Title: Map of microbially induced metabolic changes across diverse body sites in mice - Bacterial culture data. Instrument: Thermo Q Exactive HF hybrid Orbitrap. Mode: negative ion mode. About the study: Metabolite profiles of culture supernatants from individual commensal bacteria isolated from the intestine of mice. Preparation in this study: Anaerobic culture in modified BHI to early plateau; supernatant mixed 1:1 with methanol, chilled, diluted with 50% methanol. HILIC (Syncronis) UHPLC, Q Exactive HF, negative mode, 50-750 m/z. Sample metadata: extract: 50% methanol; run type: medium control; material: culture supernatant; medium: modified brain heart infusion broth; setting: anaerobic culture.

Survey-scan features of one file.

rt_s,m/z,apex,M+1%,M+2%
276,242.115,3.5e4,-,-
276,197.129,3.4e4,-,-
276,505.226,3.0e4,19,-
276,299.076,2.8e4,-,-
276,526.223,2.6e4,-,-
276,261.087,2.4e4,-,-
276,263.100,2.2e4,-,-
276,325.079,2.2e4,-,-
276,369.030,1.9e4,-,-
276,396.061,1.9e4,-,-
276,115.020,1.6e4,-,-
276,157.967,1.4e4,-,-
276,405.953,1.4e4,-,-
276,353.131,1.4e4,-,-
276,331.149,1.3e4,-,-
276,329.086,1.2e4,-,-
276,336.040,1.2e4,-,-
276,322.071,1.1e4,-,-
276,426.059,1.1e4,-,-
276,194.988,1.1e4,-,-
276,359.144,1.0e4,-,-
276,301.073,1.0e4,-,-
277,328.186,8.3e4,15,-
277,311.167,5.1e4,18,-
277,255.821,3.3e4,-,-
277,258.914,1.3e4,-,-
277,202.907,1.1e4,-,-
277,101.980,2.8e4,-,-
277,207.918,2.5e4,-,-
277,174.001,1.2e4,-,-
278,129.975,2.6e4,-,-
279,201.801,6.3e4,-,-
279,146.965,4.6e4,-,-
279,193.815,3.4e4,-,-
279,224.826,3.1e4,-,-
279,222.829,2.6e4,-,-
279,162.838,2.5e4,-,-
279,387.139,2.4e4,-,-
279,208.855,1.6e4,-,-
279,248.843,1.4e4,-,-
279,185.092,1.0e4,-,-
279,213.123,8.6e4,-,-
279,388.186,3.7e4,-,-
279,392.142,2.8e4,-,-
279,297.151,2.1e4,-,-
279,313.879,1.7e4,-,-
279,290.113,1.6e4,-,-
279,215.103,1.4e4,-,-
279,175.024,1.3e4,-,-
279,291.875,1.1e4,-,-
279,336.949,1.1e4,-,-
280,115.003,8.8e4,-,-
280,245.059,4.9e4,-,-
280,242.012,3.9e4,-,-
280,285.144,2.5e4,-,-
280,93.045,2.3e4,-,-
280,169.025,2.2e4,-,-
280,252.086,2.2e4,-,-
280,182.093,2.0e4,-,-
280,277.139,2.0e4,-,-
280,153.868,2.0e4,-,-
280,343.124,1.8e4,-,-
280,419.155,1.6e4,-,-
280,289.878,1.2e4,-,-
280,183.969,1.0e4,-,-
281,321.172,2.7e4,-,-
281,501.200,2.5e4,-,-
281,600.268,2.2e4,-,-
281,259.081,1.8e4,-,-
281,155.865,1.6e4,-,-
281,300.790,1.5e4,-,-
281,161.913,1.4e4,-,-
281,494.260,1.2e4,-,-
281,282.977,9.0e4,16,-
281,360.176,6.3e4,-,-
281,699.375,5.5e4,-,-
281,246.933,3.1e4,-,-
281,382.045,3.0e4,-,-
281,61.979,2.9e4,-,-
281,85.012,2.6e4,-,-
281,318.998,2.4e4,-,-
281,210.957,2.2e4,-,-
281,374.101,1.8e4,-,-
281,166.008,1.6e4,-,-
282,189.039,4.1e4,-,-
282,61.997,3.6e4,-,-
282,456.069,3.2e4,-,-
282,128.423,2.4e4,-,-
282,294.129,2.1e4,-,-
282,216.050,1.8e4,-,-
282,139.006,1.7e4,-,-
282,368.030,1.7e4,-,-
282,286.880,1.7e4,-,-
282,128.386,1.5e4,-,-
282,214.054,1.4e4,-,-
282,82.029,1.3e4,-,-
282,297.030,1.2e4,-,-
282,477.194,6.7e4,23,-
282,512.208,6.0e4,-,-
282,373.991,3.6e4,-,-
